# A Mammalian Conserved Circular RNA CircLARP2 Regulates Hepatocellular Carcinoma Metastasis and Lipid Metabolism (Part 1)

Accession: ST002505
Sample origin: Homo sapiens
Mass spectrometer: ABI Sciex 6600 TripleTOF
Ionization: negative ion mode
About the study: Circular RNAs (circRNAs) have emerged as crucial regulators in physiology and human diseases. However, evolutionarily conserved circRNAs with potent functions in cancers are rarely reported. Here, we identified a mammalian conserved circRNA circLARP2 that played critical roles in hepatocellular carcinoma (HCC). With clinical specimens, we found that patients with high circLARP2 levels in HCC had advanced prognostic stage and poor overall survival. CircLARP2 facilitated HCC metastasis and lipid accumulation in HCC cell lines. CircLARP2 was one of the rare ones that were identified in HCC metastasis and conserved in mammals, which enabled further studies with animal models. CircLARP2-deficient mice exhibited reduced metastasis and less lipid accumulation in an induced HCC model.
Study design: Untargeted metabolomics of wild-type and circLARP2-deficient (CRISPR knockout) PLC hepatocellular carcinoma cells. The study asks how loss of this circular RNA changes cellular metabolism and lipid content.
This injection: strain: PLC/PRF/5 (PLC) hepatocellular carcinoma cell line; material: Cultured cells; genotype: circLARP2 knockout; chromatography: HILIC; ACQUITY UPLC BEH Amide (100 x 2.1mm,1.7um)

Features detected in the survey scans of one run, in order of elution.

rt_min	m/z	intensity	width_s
2.36	257.077	1.1e3	5
2.36	838.566	1.1e3	4
2.36	833.510	1.0e3	4
2.37	842.593	4.8e3	5
2.37	802.594	3.5e3	4
2.38	728.555	4.1e3	4
2.38	256.094	4.0e3	11
2.38	720.504	3.2e3	6
2.38	830.599	2.8e3	7
2.38	345.151	1.0e3	24
2.39	768.551	5.5e3	7
2.39	756.556	3.1e3	4
2.39	720.497	2.9e3	7
2.39	758.567	2.0e3	8
2.39	814.556	1.7e3	6
2.39	732.497	1.4e3	4
2.39	796.554	1.4e3	6
2.39	697.485	1.0e3	4
2.41	821.572	5.6e3	6
2.41	726.545	4.0e3	7
2.41	141.016	4.0e3	62
2.41	498.288	2.4e3	12
2.41	673.494	2.4e3	5
2.41	814.565	1.5e3	5
2.41	436.283	1.2e3	16
2.41	664.419	1.2e3	6
2.41	509.290	1.1e3	8
2.41	302.159	1.0e3	7
2.42	730.544	8.1e3	5
2.42	804.585	6.3e3	6
2.42	794.545	4.6e3	6
2.42	267.170	2.1e3	10
2.42	673.482	2.0e3	7
2.42	124.051	1.7e3	10
2.42	281.248	1.5e3	9
2.42	180.034	1.3e3	6
2.42	524.279	1.3e3	12
2.43	738.508	7.0e3	6
2.43	698.514	2.7e3	6
2.43	701.534	2.6e3	9
2.43	699.499	2.5e3	6
2.43	480.307	2.3e3	18
2.43	255.232	2.2e3	26
2.43	736.499	2.2e3	3
2.43	671.468	1.8e3	8
2.43	645.453	1.4e3	6
2.43	674.510	1.3e3	8
2.43	509.285	1.2e3	13
2.43	253.216	1.1e3	8
2.44	301.159	6.3e3	11
2.44	740.525	5.3e3	7
2.44	793.540	5.1e3	5
2.44	776.560	3.7e3	12
2.44	672.500	2.7e3	5
2.44	778.563	1.5e3	4
2.44	283.263	1.0e3	21
2.45	61.018	3.6e3	87
2.45	119.050	1.7e3	20
2.45	704.519	1.0e3	7
2.46	688.496	7.5e3	8
2.46	690.508	6.1e3	4
2.46	478.292	1.5e3	13
2.46	117.055	1.4e3	9
2.46	232.047	1.0e3	16
2.48	147.044	4.0e3	46
2.48	580.359	1.4e3	10
2.49	662.473	2.2e3	3
2.49	686.476	1.3e3	7
2.49	737.518	1.0e3	4
2.50	149.044	1.0e3	24
2.51	288.142	1.7e3	9
2.51	149.025	1.3e3	22
2.51	214.147	1.3e3	12
2.53	214.141	1.2e3	7
2.54	128.009	1.8e3	6
2.54	366.117	1.7e3	5
2.54	126.002	1.4e3	8
2.55	415.094	5.1e3	8
2.55	355.072	2.5e3	9
2.55	484.090	1.1e3	6
2.55	434.042	1.0e3	8
2.56	689.172	6.0e3	7
2.56	171.059	2.3e3	9
2.56	554.347	1.6e3	19
2.56	180.032	1.1e3	16
2.58	391.050	5.2e3	9
2.58	74.006	3.1e3	8
2.59	187.041	3.2e3	28
2.59	398.035	1.1e3	11
2.61	599.147	2.4e3	4
2.61	409.121	1.4e3	7
2.63	708.446	2.0e3	6
2.63	634.411	1.6e3	4
2.64	306.058	5.0e3	7
2.64	152.035	2.3e3	11
2.64	495.115	1.8e3	7
2.65	200.056	8.5e3	7
2.65	111.020	4.3e3	8
2.65	325.066	2.8e3	7
2.65	509.113	2.4e3	4
2.65	217.003	1.9e3	35
2.65	347.046	1.6e3	6
2.65	328.037	1.4e3	4
2.65	487.135	1.1e3	7
2.65	153.030	1.1e3	12
2.65	110.024	1.0e3	7
2.65	531.093	1.0e3	4
2.66	131.071	3.5e3	37
2.66	301.019	1.0e3	7
2.68	248.971	2.2e3	22
2.69	761.580	2.0e3	17
2.69	234.099	1.2e3	9
2.70	301.155	3.2e3	5
2.71	301.158	4.6e3	6
2.71	135.972	1.5e3	7
2.72	534.319	1.3e3	5
2.74	112.051	7.9e3	8
2.74	270.796	1.2e3	10
2.74	266.802	1.0e3	8
2.75	518.144	3.1e3	11
2.75	190.038	1.8e3	5
2.76	270.073	4.1e3	5
2.76	283.052	2.0e3	5
2.76	267.088	1.8e3	5
2.76	259.112	1.8e3	5
2.76	303.140	1.7e3	5
2.76	245.090	1.6e3	5
2.76	162.838	1.5e3	13
2.76	132.899	1.3e3	9
2.77	321.092	6.8e3	5
2.77	326.109	5.9e3	9
2.77	738.535	1.7e3	3
2.77	424.127	1.2e3	6
2.77	152.883	1.2e3	5
2.78	289.103	3.2e3	5
2.78	315.084	2.1e3	16
2.78	183.005	1.8e3	10
2.78	94.924	1.7e3	7
2.78	215.016	1.6e3	10
2.78	450.207	1.5e3	7
2.79	213.016	4.5e3	11
2.79	301.119	3.6e3	4
2.79	226.144	3.2e3	5
2.79	552.279	2.6e3	5
2.79	255.115	2.6e3	6
2.79	453.126	1.6e3	13
2.79	146.866	1.4e3	5
2.79	182.157	1.1e3	7
2.79	519.139	1.0e3	6
2.80	333.091	6.1e3	7
2.80	255.111	3.5e3	7
2.80	343.092	2.1e3	4
2.80	268.800	1.8e3	11
2.80	255.234	1.6e3	7
2.80	265.148	1.2e3	6
2.80	260.088	1.0e3	5
2.80	393.125	1.0e3	5
2.81	395.138	8.7e3	7
2.81	506.293	5.0e3	5
2.81	394.117	2.5e3	7
2.81	261.084	1.2e3	8
2.82	231.027	1.8e3	15
2.82	443.145	1.6e3	11
2.82	225.125	1.3e3	5
2.82	346.155	1.3e3	5
2.82	137.892	1.2e3	11
2.82	795.641	1.1e3	4
2.82	454.087	1.0e3	5
2.82	558.321	1.0e3	3
2.84	205.073	4.6e3	9
2.84	237.094	4.1e3	11
2.84	688.550	3.9e3	10
2.84	228.061	2.9e3	3
2.84	739.543	2.6e3	5
2.84	364.111	1.9e3	14
2.84	346.075	1.6e3	13
2.84	142.067	1.2e3	3
2.84	228.028	1.1e3	7
2.85	324.085	9.0e3	9
2.85	211.107	3.1e3	7
2.85	224.028	2.6e3	9
2.85	373.103	1.9e3	5
2.85	499.104	1.6e3	9
2.85	246.091	1.2e3	5
2.85	197.811	1.0e3	7
2.86	163.005	3.4e3	9
2.86	355.067	3.0e3	8
2.86	135.894	2.5e3	44
2.86	311.165	1.8e3	3
2.86	197.092	1.5e3	13
2.86	392.139	1.5e3	9
2.86	229.027	1.4e3	10
2.86	246.970	1.4e3	3
2.86	690.563	1.4e3	8
2.86	671.215	1.1e3	9
2.86	437.131	1.1e3	7
2.87	207.013	7.9e3	8
2.87	452.120	6.9e3	11
2.87	250.096	2.9e3	6
2.87	405.041	2.2e3	11
2.87	354.070	1.7e3	4
2.87	192.050	1.5e3	11
2.87	331.132	1.4e3	6
2.87	526.180	1.3e3	6
2.87	329.062	1.2e3	4
2.87	138.019	1.2e3	13
2.87	147.046	1.1e3	7
2.88	207.016	9.0e3	4
2.88	308.114	4.1e3	10
2.88	323.106	2.7e3	9
2.88	500.106	2.6e3	9
2.88	250.099	2.5e3	7
2.88	245.094	2.2e3	11
2.88	206.019	2.2e3	9
2.88	219.174	1.7e3	7
2.88	448.043	1.5e3	7
2.88	277.086	1.4e3	7
2.88	310.095	1.4e3	13
2.88	171.138	1.4e3	20
2.88	122.976	1.3e3	15
2.88	186.054	1.3e3	14
2.88	143.107	1.3e3	7
2.88	166.048	1.1e3	7
2.89	406.039	8.0e3	9
2.89	353.047	2.7e3	5
2.89	343.085	2.6e3	10
2.89	407.036	2.5e3	9
2.89	370.059	2.2e3	8
2.89	440.144	1.6e3	8
2.89	273.128	1.6e3	12
2.89	414.074	1.5e3	5
2.89	713.560	1.5e3	4
2.89	187.043	1.4e3	8
2.89	543.174	1.3e3	4
2.89	227.199	1.1e3	4
2.89	763.553	1.1e3	3
2.89	421.135	1.0e3	7
2.90	227.013	5.8e3	17
2.90	180.032	1.8e3	28
2.90	292.079	1.1e3	7
2.90	478.142	1.1e3	7
2.91	735.521	7.8e3	4
2.91	761.584	3.2e3	6
2.91	795.500	1.5e3	5
2.91	745.501	1.5e3	3
2.91	507.271	1.4e3	4
2.91	137.986	1.1e3	9
2.91	432.306	1.0e3	7
2.92	673.530	5.9e3	6
2.92	408.039	3.2e3	9
2.92	327.136	2.8e3	11
2.92	311.158	2.3e3	4
2.92	206.081	2.1e3	20
2.92	258.918	2.0e3	7
2.92	391.069	1.4e3	5
2.92	495.266	1.3e3	4
2.92	328.994	1.3e3	7
2.92	451.126	1.2e3	5
2.92	884.533	1.2e3	4
2.92	795.486	1.2e3	7
2.93	709.504	6.5e3	3
2.93	723.521	4.2e3	3
2.93	229.133	3.8e3	13
2.93	327.141	3.1e3	6
2.93	183.023	1.9e3	10
2.93	160.841	1.6e3	46
2.93	480.154	1.5e3	7
2.93	94.980	1.5e3	9
2.93	132.900	1.1e3	5
2.95	398.029	2.7e3	4
2.95	436.280	1.7e3	5
2.95	883.544	1.5e3	8
2.95	197.955	1.1e3	18
2.96	294.087	2.0e3	7
2.96	492.347	1.9e3	7
2.96	335.114	1.9e3	7
2.97	198.953	5.3e3	25
2.97	158.060	2.4e3	8
2.97	481.256	2.3e3	6
2.97	490.329	1.0e3	4
2.98	337.120	4.3e3	7
2.99	479.150	5.3e3	13
2.99	390.099	1.8e3	6
2.99	478.149	1.3e3	7
2.99	516.306	1.1e3	7
3.00	401.163	4.8e3	4
3.00	140.009	4.6e3	6
3.00	507.330	4.0e3	6
3.00	514.307	2.5e3	6
3.00	229.065	2.3e3	6
3.00	353.048	1.6e3	13
3.00	480.146	1.2e3	7
3.00	193.014	1.2e3	6
3.02	97.004	6.8e3	6
3.02	163.045	2.6e3	16
3.02	331.076	2.1e3	10
3.02	417.128	1.3e3	6
3.02	308.041	1.0e3	7
3.02	302.927	1.0e3	16
3.03	119.036	3.6e3	15
3.03	164.057	2.6e3	9
3.03	432.307	1.5e3	4
3.03	894.565	1.0e3	6
3.04	896.586	6.8e3	4
3.04	552.308	5.3e3	4
3.04	531.307	2.1e3	5
3.04	553.308	1.6e3	6
3.05	329.191	5.4e3	5
3.05	602.302	3.8e3	4
3.05	154.062	2.3e3	42
3.05	554.323	2.2e3	3
3.05	259.111	1.1e3	9
3.07	464.314	5.6e3	9
3.07	578.301	2.3e3	4
3.07	237.078	2.0e3	4
3.07	347.245	1.9e3	5
3.07	868.558	1.2e3	5
3.08	462.298	7.5e3	4
3.08	328.117	4.3e3	4
3.08	359.077	3.5e3	10
3.08	303.136	3.3e3	5
3.08	398.034	2.7e3	10
3.08	762.428	1.0e3	4
3.09	500.274	8.1e3	11
3.09	371.252	4.3e3	5
3.09	580.357	1.9e3	4
3.09	450.295	1.3e3	4
3.10	318.092	6.3e3	5
3.10	220.064	4.1e3	14
3.10	310.116	2.1e3	10
3.10	218.093	1.4e3	34
3.10	284.105	1.1e3	4
3.12	318.088	6.1e3	6
3.12	504.308	3.0e3	4
3.12	494.241	2.2e3	4
3.12	116.927	1.8e3	26
3.12	492.307	1.7e3	6
3.12	542.300	1.4e3	4
3.13	229.133	8.8e3	5
3.13	343.088	4.4e3	5
3.13	233.097	4.0e3	5
3.13	309.112	3.3e3	6
3.13	376.131	1.1e3	5
3.13	561.377	1.1e3	3
3.15	579.387	1.6e3	5
3.15	355.086	1.3e3	8
3.15	209.054	1.2e3	7
3.15	337.074	1.0e3	6
3.17	582.236	1.3e3	5
3.17	213.018	1.0e3	14
3.18	450.263	1.9e3	7
3.19	500.279	7.9e3	6
3.19	92.927	5.9e3	38
3.19	250.059	5.3e3	12
3.19	157.122	1.2e3	23
3.21	136.891	7.2e3	44
3.21	294.134	3.8e3	4
3.21	332.075	3.4e3	8
3.21	99.925	2.9e3	36
3.21	220.099	2.9e3	10
3.21	190.036	2.5e3	21
3.21	498.263	1.2e3	4
3.21	334.073	1.2e3	8
3.22	409.341	3.0e3	8
3.22	536.251	1.7e3	5
3.23	630.389	4.4e3	4
3.23	231.081	4.1e3	6
3.23	436.953	3.9e3	7
3.23	197.093	3.1e3	9
3.23	132.886	2.4e3	23
3.23	476.278	1.5e3	11
3.23	262.092	1.1e3	7
3.24	262.089	1.0e3	7
3.26	452.276	8.6e3	8
3.26	383.329	1.2e3	7
3.27	911.562	9.2e3	4
3.27	907.534	4.6e3	4
3.27	913.578	3.2e3	5
3.27	897.553	3.2e3	4
3.27	367.131	2.9e3	4
3.27	944.512	2.0e3	4
3.27	451.263	1.1e3	4
3.28	871.541	9.2e3	4
3.28	333.109	3.4e3	9
3.28	943.496	3.1e3	5
3.28	901.576	2.8e3	3
3.28	941.487	1.9e3	4
3.28	915.598	1.5e3	7
3.28	870.522	1.5e3	3
3.28	284.102	1.1e3	3
3.29	318.092	5.2e3	5
3.29	697.364	1.1e3	4
3.31	596.405	4.1e3	3
3.31	855.503	3.8e3	4
3.31	875.564	3.1e3	4
3.31	591.358	1.7e3	5
3.31	267.088	1.1e3	8
3.31	915.482	1.1e3	3
3.32	713.473	4.0e3	4
3.32	412.281	2.7e3	3
